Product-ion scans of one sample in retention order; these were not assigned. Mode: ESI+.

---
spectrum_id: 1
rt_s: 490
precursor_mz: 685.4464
masses: [685.4452,117.0967,175.1364,593.3559,419.2265,233.1768,477.2663,389.2549,651.3953,157.1278,361.1882,103.0444,535.3117,447.2992,656.9398,99.0854,505.3295,313.2041,172.0959,255.1619,157.1100,147.0711]
heights: [1000,47,29,26,26,25,24,22,21,20,19,18,17,16,14,14,14,13,11,11,11,10]

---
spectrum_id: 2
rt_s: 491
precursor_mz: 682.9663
masses: [175.1371,117.0962,535.3124,679.4542,103.0446,593.3568,233.1779,651.3964,477.2676,389.2509,115.0797,419.2289,157.1251,361.1856,656.4499,447.2921,157.1107,594.3555,147.0712,87.0503,99.0865,186.1291]
heights: [1000,937,707,654,647,631,612,612,571,492,463,439,428,404,396,392,365,313,311,305,301,250]

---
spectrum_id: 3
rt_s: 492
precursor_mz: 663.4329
masses: [663.4318,117.0953,175.1383,661.4648,433.2386,634.4301,549.3258,607.3711,375.2018,491.2853,233.1785,103.0444,331.2100,389.2546,447.2939,313.2008,186.1280,157.1277,161.0850,157.1080,505.3340,634.9331]
heights: [1000,45,30,29,28,26,25,24,23,23,21,21,18,18,17,15,15,11,11,11,11,11]

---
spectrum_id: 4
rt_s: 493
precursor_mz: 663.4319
masses: [663.4326,117.0961,103.0448,375.2052,661.4584,491.2812,433.2465,175.1370,607.3699,549.3285,447.2981,157.1092,389.2549,99.0865,634.4288,331.2122,161.0846,157.1251,434.2461,634.9312,233.1764,313.2038]
heights: [1000,43,30,27,25,25,25,24,22,20,20,17,16,14,13,12,12,12,11,11,10,10]

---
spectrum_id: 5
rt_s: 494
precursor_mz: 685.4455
masses: [685.4457,117.0971,175.1382,361.1881,477.2705,103.0437,447.2908,535.3063,593.3481,651.3909,99.0866,115.0822,233.1757,331.2033,313.2029,487.3203,131.0742,419.2355,157.1096,108.0923,205.1084,291.2210]
heights: [1000,58,42,40,33,30,26,25,25,24,22,20,19,19,17,17,16,15,15,15,14,14]

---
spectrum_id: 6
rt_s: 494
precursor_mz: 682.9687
masses: [679.4612,679.9549,117.0958,175.1372,157.1282,477.2649,103.0438,115.0798,680.4630,233.1760,419.2280,313.1951,389.2509,447.2941,593.3474,361.1855,157.1089,678.9469,651.3985,186.1295,331.2130,680.4056]
heights: [1000,638,335,299,275,214,194,191,169,163,145,138,138,137,134,128,127,120,114,107,104,104]

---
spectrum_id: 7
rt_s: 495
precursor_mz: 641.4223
masses: [641.4201,175.1368,612.4182,117.0956,117.0588,447.2603,447.2964,233.1794,505.2996,581.3803,612.9124,157.1092,389.2216,331.2138,186.1108,87.0506,581.7159,621.3795,563.3432,613.4178,115.0804,157.1267]
heights: [1000,49,48,46,30,30,24,22,21,19,19,19,19,17,16,15,15,15,14,14,13,13]

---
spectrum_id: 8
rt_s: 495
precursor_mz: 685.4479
masses: [685.4443,131.0753,175.1371,593.3570,535.3098,233.1775,389.2549,651.3961,419.2316,447.2913,115.0802,117.0948,87.0505,652.4149,656.4426,103.0444,157.1080,157.1257,331.2154,625.7414,682.4488,371.2447]
heights: [1000,61,45,44,39,35,32,32,31,29,27,26,25,25,23,22,20,20,18,18,17,16]

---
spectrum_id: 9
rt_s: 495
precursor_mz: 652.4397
masses: [649.4100,337.2732,650.4144,117.0959,103.0443,607.3676,175.1386,549.3253,596.0591,433.2446,648.9114,491.2802,233.1783,131.0752,87.0515,375.2036,157.1271,447.2937,419.2643,563.3810,650.0665,505.3390]
heights: [1000,963,887,801,775,697,645,588,522,504,480,452,446,384,355,342,334,316,303,303,300,285]

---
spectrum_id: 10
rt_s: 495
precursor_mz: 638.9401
masses: [117.0951,175.1387,612.9106,621.3833,99.0861,612.4202,447.2579,233.1775,389.2179,505.2969,389.2529,115.0803,563.3369,157.1062,157.1281,331.1754,117.0584,613.4174,331.2113,581.7205,635.4276,313.2007]
heights: [1000,736,564,518,490,461,442,437,410,407,379,346,318,306,288,287,260,221,212,209,206,194]

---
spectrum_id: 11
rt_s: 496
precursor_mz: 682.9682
masses: [679.4596,679.9567,117.0965,680.4486,99.0861,678.9470,115.0804,593.3453,625.4130,205.1085,681.4282,89.0670,419.2238,131.0716,680.9632,389.2506,447.2974,87.0461,186.1293,477.2671,177.1128,175.1315]
heights: [1000,375,232,112,91,85,84,81,81,80,76,74,74,70,68,67,65,64,64,63,62,55]

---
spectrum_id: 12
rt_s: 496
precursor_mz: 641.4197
masses: [641.4193,612.4184,175.1374,117.0967,612.9235,621.3853,389.2173,447.2575,117.0608,505.2992,389.2561,233.1774,313.2011,563.3435,331.1773,447.2879,157.1096,99.0852,157.1261,448.2682,613.4179,186.1282]
heights: [1000,42,37,34,33,27,26,24,23,20,18,17,16,16,15,14,13,13,12,11,11,9]

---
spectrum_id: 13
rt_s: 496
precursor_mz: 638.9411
masses: [175.1380,117.0950,612.4170,447.2580,389.2141,505.3025,233.1773,563.3399,117.0596,389.2550,612.9191,635.4347,313.2025,621.3846,331.2129,157.1269,87.0490,157.1080,581.3885,613.4209,371.2471,108.0922]
heights: [1000,992,838,618,457,415,402,393,372,355,351,311,293,262,246,229,226,222,220,219,208,200]

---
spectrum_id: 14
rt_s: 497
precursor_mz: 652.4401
masses: [649.4072,337.2777,650.4040,117.0972,175.1359,649.9101,419.2622,650.0825,477.3082,491.2880,233.1819,591.0616,612.8923,89.0665,133.0907,115.0801,648.9420,607.3654,131.0755,433.2552,549.3242,447.2994]
heights: [1000,675,587,546,546,453,440,362,349,335,331,316,302,296,275,240,213,211,204,204,204,200]

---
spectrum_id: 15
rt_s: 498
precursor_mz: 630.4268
masses: [117.0957,175.1368,117.0601,157.1276,621.3813,505.3004,447.2612,563.3412,389.2282,627.4574,175.1002,233.1783,87.0492,108.0919,115.0802,506.3067,627.4238,628.4630,622.3870,331.1781,590.8926,448.2598]
heights: [1000,684,581,571,543,486,451,417,409,357,342,322,316,296,282,267,252,249,237,234,232,215]

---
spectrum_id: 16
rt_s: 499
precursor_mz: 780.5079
masses: [780.5062,117.0960,175.1379,493.2629,233.1780,389.2564,725.4371,313.2028,180.0931,377.1802,133.0893,609.3411,99.0877,186.1290,726.4359,115.0795,667.3910,551.3068,157.1275,435.2276,778.8876,447.2947]
heights: [1000,120,56,41,35,33,31,29,29,28,27,26,25,25,24,23,23,23,23,22,22,22]

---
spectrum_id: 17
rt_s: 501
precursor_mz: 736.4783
masses: [736.4787,117.0959,175.1367,389.2535,157.1085,447.2941,186.1280,463.2529,579.3318,637.3776,99.0860,521.2959,233.1775,695.4252,505.3347,331.2132,103.0453,405.2101,157.1248,313.1984,115.0800,347.1718]
heights: [1000,71,49,34,30,30,29,25,25,24,22,21,21,21,20,19,18,18,17,16,16,16]

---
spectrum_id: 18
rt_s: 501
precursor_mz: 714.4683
masses: [714.4661,117.0954,175.1377,419.2277,186.1290,389.2499,477.2702,593.3505,447.2949,233.1782,651.3959,709.4366,361.1852,157.1080,99.0867,331.2112,313.1987,103.0439,535.3138,505.3391,215.1488,115.0813]
heights: [1000,54,48,30,29,27,26,24,24,24,23,23,22,21,17,17,15,15,14,14,13,12]

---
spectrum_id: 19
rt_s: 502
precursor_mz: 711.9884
masses: [117.0965,175.1375,389.2524,233.1782,709.4379,535.3087,651.3949,103.0424,115.0804,593.3565,157.1250,708.4744,186.1281,447.2986,157.1085,99.0868,505.3349,477.2673,419.2278,685.4634,708.9775,147.0688]
heights: [1000,812,586,528,509,442,421,407,399,384,381,338,335,331,323,310,295,291,264,261,240,220]

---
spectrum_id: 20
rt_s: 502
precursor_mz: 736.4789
masses: [736.4789,117.0961,175.1376,186.1285,389.2508,447.2961,103.0441,405.2163,115.0801,637.3831,695.4185,233.1778,313.2007,579.3369,99.0859,157.1079,331.2131,463.2563,347.1732,505.3339,255.1619,521.2938]
heights: [1000,63,57,34,31,31,30,30,29,29,29,28,27,26,23,21,20,20,20,18,17,17]

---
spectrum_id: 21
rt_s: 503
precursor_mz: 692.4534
masses: [692.4535,117.0962,175.1377,103.0439,665.4138,433.2426,375.2038,389.2535,607.3688,549.3303,663.4461,233.1790,447.2944,491.2845,157.1070,157.1280,186.1274,331.2117,161.0874,505.3343,317.1636,87.0498]
heights: [1000,53,40,28,26,23,23,23,22,22,21,21,21,21,19,16,16,16,14,13,13,12]

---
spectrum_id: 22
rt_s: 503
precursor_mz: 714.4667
masses: [714.4657,117.0970,175.1364,535.3082,186.1286,651.3923,233.1776,709.4304,419.2263,361.1863,447.2916,477.2648,389.2511,593.3467,103.0453,157.1096,313.2049,87.0499,331.2117,157.1252,115.0816,505.3376]
heights: [1000,63,40,34,32,31,30,30,29,26,26,25,24,23,19,19,18,18,17,17,15,14]

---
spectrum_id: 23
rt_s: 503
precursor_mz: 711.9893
masses: [175.1380,117.0970,708.4811,709.4387,651.3882,233.1785,593.3560,157.1265,708.8016,361.1872,535.3106,389.2541,419.2282,103.0444,157.1105,477.2713,709.1213,708.9857,186.1277,115.0802,447.2969,313.2024]
heights: [1000,957,745,570,519,490,447,445,439,394,391,382,382,356,334,317,313,303,288,263,249,241]

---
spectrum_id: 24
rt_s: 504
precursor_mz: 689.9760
masses: [117.0960,175.1360,103.0437,233.1807,157.1259,491.2844,665.4084,607.3650,389.2553,433.2418,375.2040,549.3231,663.4532,99.0869,108.0911,447.2991,331.2122,505.3439,686.4550,161.0848,663.9523,371.2397]
heights: [1000,690,490,401,392,378,375,356,326,314,291,265,243,239,237,237,220,189,169,168,159,157]

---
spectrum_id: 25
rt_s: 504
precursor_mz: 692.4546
masses: [692.4540,117.0958,175.1378,607.3690,491.2834,233.1775,447.2962,103.0451,389.2543,375.2035,665.4114,433.2449,157.1083,549.3249,157.1275,663.4526,99.0862,505.3374,689.4415,313.2010,331.2141,186.1290]
heights: [1000,56,42,34,30,29,29,29,28,28,25,25,23,22,20,19,19,18,16,14,14,13]

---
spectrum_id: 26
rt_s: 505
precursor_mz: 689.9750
masses: [117.0955,175.1392,447.2961,433.2416,491.2842,233.1772,186.1270,99.0866,103.0444,389.2512,686.4642,665.4102,157.1267,549.3294,375.2005,663.4543,663.9498,161.0866,313.2038,115.0812,317.1601,157.1084]
heights: [1000,625,420,405,398,361,337,322,320,306,306,289,289,275,227,213,209,207,203,195,193,185]

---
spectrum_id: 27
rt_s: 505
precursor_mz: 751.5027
masses: [751.5031,117.0960,233.1811,175.1370,748.4800,447.2928,389.2512,186.1286,157.1278,551.3387,151.0891,749.5018,99.0857,667.4355,377.2121,609.3824,725.4587,714.9542,505.3300,313.2036,133.0920,215.1487]
heights: [1000,143,65,63,60,46,46,45,44,42,41,39,37,36,35,34,31,31,29,28,27,26]

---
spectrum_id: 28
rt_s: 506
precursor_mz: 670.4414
masses: [670.4399,117.0963,175.1370,447.2566,563.3438,233.1793,641.9459,389.2513,641.4330,389.2163,505.2958,157.1084,621.3890,313.2004,117.0601,447.2971,331.2136,642.4372,115.0803,99.0841,371.2409,133.0887]
heights: [1000,59,44,35,31,29,28,27,27,25,25,25,23,22,22,19,18,17,16,15,15,14]

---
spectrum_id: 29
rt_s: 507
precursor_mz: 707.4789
masses: [707.4753,175.1383,117.0964,704.4469,389.2515,331.2125,133.0904,670.4398,695.4558,157.1224,405.2474,447.2962,505.3421,463.2902,637.4146,87.0488,579.3749,99.0867,233.1774,703.9509,670.9379,347.2068]
heights: [1000,77,72,57,47,46,41,40,39,39,37,37,36,35,35,34,31,31,30,30,27,26]

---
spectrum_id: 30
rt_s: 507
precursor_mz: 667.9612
masses: [117.0955,641.4390,175.1389,665.0983,665.4305,447.2597,664.7710,233.1767,389.2189,389.2534,505.3000,331.2117,117.0596,99.0870,313.2010,641.9451,186.1267,621.3873,665.7703,563.3436,157.1262,87.0500]
heights: [1000,814,702,677,598,594,576,557,499,498,354,341,325,321,316,284,264,263,256,247,242,220]

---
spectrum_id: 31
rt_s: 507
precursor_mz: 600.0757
masses: [505.3356,447.2999,389.2537,117.0968,175.1389,313.2031,563.3741,331.2127,89.0658,255.1563,133.0908,233.1760,144.0826,539.3054,448.2997,177.1147,597.3427,481.2614,99.0852,368.2094,157.1281,455.2778]
heights: [1000,864,854,843,633,522,516,488,425,414,399,395,384,380,363,346,346,318,306,304,293,291]

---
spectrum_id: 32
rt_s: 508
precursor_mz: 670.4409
masses: [670.4398,117.0960,175.1376,389.2535,641.4420,389.2159,505.2996,641.9409,447.2548,563.3451,447.2970,621.3842,157.1098,117.0588,186.1285,233.1772,505.3392,115.0820,642.4464,81.0377,313.2015,371.2449]
heights: [1000,43,36,31,31,31,28,27,27,22,21,20,19,19,18,18,17,16,14,13,13,13]

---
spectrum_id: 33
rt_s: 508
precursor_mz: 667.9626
masses: [665.0992,664.7677,117.0955,665.4334,447.2605,175.1362,641.4380,665.7711,389.2511,641.9376,233.1775,621.3856,117.0595,447.2896,505.2973,157.1262,389.2244,186.1278,505.3321,115.0807,563.3410,331.2088]
heights: [1000,768,631,622,490,471,400,329,314,304,291,289,278,277,270,262,256,250,250,213,205,198]

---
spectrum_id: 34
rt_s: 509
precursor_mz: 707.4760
masses: [707.4753,117.0956,670.4373,670.9401,131.0740,115.0815,703.9465,175.1365,447.2895,233.1817,579.3719,389.2533,463.2904,704.4548,637.4161,157.1278,695.4559,347.2082,505.3413,521.3335,563.3830,87.0505]
heights: [1000,134,101,62,60,53,47,44,44,43,43,43,39,38,37,37,36,35,34,33,32,31]

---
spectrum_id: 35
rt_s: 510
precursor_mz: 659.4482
masses: [117.0961,505.2992,389.2218,621.3791,447.2612,563.3423,175.1372,133.0905,117.0601,157.1289,659.4402,99.0866,175.1015,622.3969,115.0804,506.3054,656.3932,656.4254,657.4346,87.0500,233.1788,605.7502]
heights: [1000,682,597,574,563,553,550,478,458,427,384,342,334,331,323,311,260,256,251,237,237,210]

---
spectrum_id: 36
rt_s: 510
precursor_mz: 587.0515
masses: [587.0497,447.2992,389.2515,117.0953,585.3884,505.3355,437.2377,157.1081,495.2763,549.3507,553.3209,331.2137,313.2024,438.2478,554.3114,404.2432,563.3851,233.1748,210.1211,448.2596,487.3316,371.2467]
heights: [1000,130,117,96,86,85,79,75,73,66,61,56,53,52,50,49,49,48,47,47,45,44]

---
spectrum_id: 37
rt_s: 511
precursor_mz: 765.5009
masses: [765.4995,117.0951,175.1364,389.2532,447.2931,753.4613,157.1090,637.3777,103.0453,695.4225,233.1781,87.0502,99.0863,463.2541,115.0795,521.2972,405.2083,579.3389,186.1293,696.4200,621.4225,313.2001]
heights: [1000,66,58,37,36,35,34,33,33,31,29,28,26,25,25,25,21,20,19,18,17,14]

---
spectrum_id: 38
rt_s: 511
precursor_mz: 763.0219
masses: [175.1369,117.0963,103.0446,233.1790,637.3756,157.1071,405.2133,186.1294,99.0855,447.2957,695.4197,579.3358,389.2522,157.1280,115.0810,759.5091,563.3759,753.4617,87.0498,463.2521,291.2208,347.1710]
heights: [1000,913,448,439,422,414,412,407,405,404,374,357,353,325,317,307,306,305,295,284,281,264]

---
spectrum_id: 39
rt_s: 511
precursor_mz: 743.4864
masses: [743.4868,175.1370,117.0962,186.1286,389.2534,709.4420,505.3362,157.1077,447.2955,593.3514,157.1263,99.0853,87.0497,477.2708,233.1779,651.3956,115.0801,361.1852,419.2261,371.2435,563.3761,147.0699]
heights: [1000,70,58,39,35,35,34,34,33,27,27,25,25,25,24,23,22,22,22,18,17,16]

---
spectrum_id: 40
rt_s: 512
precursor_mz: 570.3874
masses: [117.0965,447.2918,389.2501,505.3415,393.2099,567.3610,568.3490,313.2020,509.2968,133.0893,233.1758,563.3747,451.2550,87.0498,567.0251,411.2442,353.2121,371.2412,115.0790,440.2697,448.2926]
heights: [1000,875,643,608,540,489,411,406,403,389,346,320,292,280,254,249,240,237,229,223,223]

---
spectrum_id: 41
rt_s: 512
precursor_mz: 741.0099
masses: [117.0957,175.1374,103.0449,389.2513,447.2943,233.1797,186.1302,737.4968,99.0866,593.3538,157.1091,651.3904,505.3387,709.4302,496.3322,535.3130,108.0911,157.1258,563.3787,477.2673,313.2020,87.0479]
heights: [1000,973,634,506,478,459,453,431,427,403,401,380,357,341,304,301,298,287,264,262,238,233]

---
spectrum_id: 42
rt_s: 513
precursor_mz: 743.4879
masses: [743.4871,117.0964,175.1382,389.2519,186.1283,447.2940,535.3152,651.3941,709.4348,157.1102,103.0447,233.1785,313.2008,505.3361,593.3522,419.2290,477.2697,361.1884,563.3779,99.0860,115.0798,331.2139]
heights: [1000,66,49,43,36,35,31,31,30,27,26,26,25,24,23,22,20,19,18,18,16,15]

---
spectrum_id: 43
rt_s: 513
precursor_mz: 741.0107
masses: [117.0963,175.1376,233.1782,157.1091,186.1295,157.1262,389.2534,651.3945,737.4931,477.2658,447.2980,115.0807,99.0859,593.3538,505.3297,103.0447,709.4329,535.3042,313.2010,419.2254,331.2118,563.3773]
heights: [1000,742,472,383,374,372,324,299,284,281,281,269,266,263,260,258,251,226,221,205,203,200]

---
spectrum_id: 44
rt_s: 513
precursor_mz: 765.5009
masses: [765.5005,117.0952,175.1374,389.2530,753.4569,695.4232,186.1272,157.1064,521.2942,637.3763,447.2903,233.1791,505.3362,157.1268,405.2129,103.0442,579.3344,463.2523,563.3741,244.1724,347.1742,696.4255]
heights: [1000,92,71,47,42,38,36,35,31,30,29,27,26,26,25,24,23,21,21,18,18,17]

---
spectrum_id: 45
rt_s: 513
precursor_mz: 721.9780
masses: [721.9759,117.0966,175.1380,103.0453,447.2979,233.1785,549.3257,389.2490,186.1284,607.3708,505.3389,157.1074,665.4105,157.1284,491.2809,375.2008,433.2417,313.2038,692.4702,99.0868,331.2126,666.4144]
heights: [1000,87,73,46,39,39,37,36,34,33,33,32,31,31,28,27,27,22,20,20,20,19]

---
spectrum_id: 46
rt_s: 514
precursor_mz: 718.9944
masses: [117.0961,175.1379,233.1790,491.2877,433.2421,375.2054,389.2550,447.2946,115.0804,157.1261,549.3299,186.1286,665.4132,103.0437,331.2113,313.2018,692.4680,108.0916,291.2211,99.0864,607.3668,608.3746]
heights: [1000,828,597,429,410,398,398,386,343,325,322,318,301,300,282,266,260,244,241,235,226,214]

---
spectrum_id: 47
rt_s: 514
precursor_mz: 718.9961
masses: [175.1375,117.0969,233.1779,389.2525,115.0805,549.3268,447.2908,433.2443,665.4105,607.3709,375.2029,99.0856,491.2831,505.3330,157.1258,161.0863,157.1087,186.1293,103.0439,692.4650,666.4125,715.4763]
heights: [1000,843,721,474,384,368,347,339,327,324,312,296,289,271,253,246,245,238,228,213,186,184]

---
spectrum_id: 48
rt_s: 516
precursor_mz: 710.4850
masses: [707.4697,175.1384,117.0963,433.2442,707.9810,157.1264,115.0817,491.2800,103.0443,708.4746,89.0654,133.0928,99.0863,549.3249,375.2036,706.9503,233.1779,665.4036,108.0903,161.0846,157.1073,492.2859]
heights: [1000,889,692,574,502,483,422,395,394,385,373,370,362,343,338,332,326,294,262,251,244,223]

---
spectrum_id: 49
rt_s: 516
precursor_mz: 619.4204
masses: [117.0958,175.1378,389.2532,133.0902,115.0823,447.2931,157.1296,371.2448,617.4189,481.2653,617.4666,561.3742,597.3484,313.2007,505.3344,539.3118,331.2093,273.1696,89.0663,397.2366,484.2983,563.3778]
heights: [1000,916,782,677,655,609,463,447,429,409,383,379,363,347,341,331,317,313,309,295,295,285]

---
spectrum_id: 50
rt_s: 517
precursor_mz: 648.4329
masses: [648.4282,612.4201,612.9203,645.4657,117.0960,447.2946,613.4193,646.4774,645.0822,389.2506,175.1365,313.2017,563.3798,131.0739,331.2132,569.3149,115.0810,590.7226,461.2730,627.3543,545.3642,591.0560]
heights: [1000,261,246,224,170,160,124,123,90,84,82,66,57,54,54,52,50,50,49,48,47,45]

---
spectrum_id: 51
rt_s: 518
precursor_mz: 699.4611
masses: [699.4608,117.0959,389.2500,175.1369,447.2597,389.2256,233.1788,117.0600,505.2980,99.0865,679.4212,157.1238,447.3012,670.4635,563.3525,87.0489,621.3862,670.9647,697.4281,133.0927,177.1193,640.1014]
heights: [1000,69,42,36,33,32,27,27,25,24,23,22,22,21,21,21,19,19,18,18,17,16]

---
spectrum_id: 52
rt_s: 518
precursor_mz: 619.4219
masses: [389.2545,447.2984,117.0961,597.3463,177.1163,505.3341,563.3787,133.0925,99.0869,175.1370,513.3237,484.2960,539.3016,233.1783,331.2151,313.1996,481.2659,426.2533,108.0918,157.1296,157.1066,571.8630]
heights: [1000,931,855,809,614,562,535,527,496,471,446,415,409,407,382,373,371,344,324,323,305,288]

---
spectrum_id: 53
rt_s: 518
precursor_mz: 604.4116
masses: [389.2542,447.2972,117.0958,175.1379,505.3347,563.3762,133.0902,553.3187,331.2115,601.3970,433.2671,99.0856,233.1821,87.0500,393.2070,491.3243,495.2819,390.2533,313.2051,157.1259,437.2356,177.1150]
heights: [1000,965,948,613,605,584,498,397,364,357,325,321,316,305,294,263,259,254,248,241,233,232]

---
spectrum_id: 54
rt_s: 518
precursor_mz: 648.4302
masses: [648.4269,612.4156,645.0800,645.4140,612.9222,117.0963,645.7457,613.4172,645.4713,389.2572,505.3380,447.2945,331.2109,131.0754,175.1374,353.2307,646.4288,563.3784,133.0893,646.4765,403.2290,157.1281]
heights: [1000,311,203,203,156,123,113,97,87,59,57,51,48,47,45,45,42,41,40,40,36,35]

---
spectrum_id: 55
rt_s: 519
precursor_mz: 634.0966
masses: [447.2948,117.0964,389.2511,505.3374,175.1366,313.2017,563.3802,621.4149,233.1781,331.2129,630.7347,157.1241,108.0893,583.3311,631.0820,115.0788,622.4272,506.3154,89.0651,371.2378,133.0902,177.1181]
heights: [1000,918,756,740,582,569,563,524,522,403,388,372,361,355,353,323,310,299,279,279,268,257]

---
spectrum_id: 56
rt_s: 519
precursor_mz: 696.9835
masses: [117.0964,175.1371,117.0596,233.1777,389.2182,447.2932,186.1284,447.2614,693.4779,505.3001,389.2530,670.4605,563.3448,313.2040,99.0863,670.9604,621.3787,679.4280,157.1088,157.1266,563.3740,115.0804]
heights: [1000,782,514,503,502,463,458,412,407,397,395,394,387,382,354,334,326,324,323,308,308,248]

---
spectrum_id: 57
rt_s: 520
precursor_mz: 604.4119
masses: [389.2527,505.3354,117.0962,447.2914,437.2388,331.2120,553.3160,563.3741,233.1764,175.1370,495.2805,601.3943,433.2659,313.2030,87.0505,491.3150,133.0931,462.2784,89.0675,404.2448,433.7672,188.1058]
heights: [1000,691,609,578,536,471,448,398,391,376,375,345,341,325,293,213,210,208,205,194,191,184]

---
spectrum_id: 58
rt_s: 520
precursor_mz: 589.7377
masses: [117.0965,389.2544,447.2951,505.3391,133.0914,393.2110,563.3740,233.1787,175.1380,313.2028,567.3297,411.2477,440.2682,509.2975,331.2155,371.2410,451.2560,527.3385,390.2527,177.1172,586.7120,89.0641]
heights: [1000,811,783,710,631,537,527,485,428,408,385,378,378,368,354,339,334,321,305,294,276,271]

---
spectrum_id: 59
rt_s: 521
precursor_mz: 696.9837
masses: [117.0960,175.1361,693.4728,693.9713,563.3447,447.2614,679.4328,117.0607,389.2521,447.2953,389.2210,670.4556,621.3895,233.1794,99.0864,505.3009,186.1272,115.0807,313.2040,175.1010,157.1096,670.9694]
heights: [1000,667,599,575,570,423,420,417,395,387,377,372,344,326,320,296,289,244,239,226,214,208]

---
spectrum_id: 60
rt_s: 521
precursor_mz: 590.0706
masses: [389.2524,447.2939,117.0963,313.2011,133.0898,505.3363,175.1398,393.2099,371.2426,331.2108,411.2481,567.3343,563.3731,99.0855,509.3017,469.2943,390.2615,451.2506,440.7716,177.1172,353.2055,587.5455]
heights: [1000,648,548,505,464,450,419,415,399,374,348,347,335,308,279,272,254,253,242,238,235,230]

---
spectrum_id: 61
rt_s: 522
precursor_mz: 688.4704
masses: [684.7815,685.1229,117.0956,115.0807,175.1373,505.3042,685.4510,679.4319,233.1774,621.3861,447.2582,389.2532,99.0862,389.2187,447.2957,684.4482,117.0599,563.3507,157.1260,108.0921,186.1266,629.4296]
heights: [1000,768,688,543,485,471,460,443,387,385,370,363,334,329,326,308,296,296,278,251,242,220]

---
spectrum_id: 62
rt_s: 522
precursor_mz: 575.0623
masses: [117.0963,389.2547,447.2886,505.3337,175.1379,331.2121,371.2419,407.2327,133.0910,563.3762,349.1862,506.3388,476.3005,313.2030,157.1241,418.2527,523.3127,390.2590,429.2848,255.1602,573.3884,465.2669]
heights: [1000,701,679,676,567,475,453,445,401,385,365,339,326,306,294,288,275,273,253,215,211,208]

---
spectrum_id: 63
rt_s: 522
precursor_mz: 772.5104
masses: [772.5085,117.0960,175.1374,447.2965,389.2563,709.4362,593.3538,651.3939,767.4766,477.2689,103.0444,186.1283,233.1782,157.1249,505.3383,157.1105,115.0804,419.2251,99.0868,535.3081,331.2138,313.2010]
heights: [1000,72,52,43,41,36,36,35,35,35,34,32,32,32,28,27,25,23,22,21,20,20]

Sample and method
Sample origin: Mus musculus
MS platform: impact
Preparation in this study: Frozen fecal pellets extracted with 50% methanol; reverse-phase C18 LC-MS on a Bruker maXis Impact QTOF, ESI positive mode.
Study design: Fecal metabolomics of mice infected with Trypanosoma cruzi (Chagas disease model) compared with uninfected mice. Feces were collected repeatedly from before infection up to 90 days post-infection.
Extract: 50% methanol
Health: Chagas disease (infected)
Infection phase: post
Time: day 28 post-infection
Method: LC-MS C18 positive ESI, maXis Impact
Material: feces
Treatment: Trypanosoma cruzi infection (CL+Luc)
Latitude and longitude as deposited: 32.84 N, 117.26 W
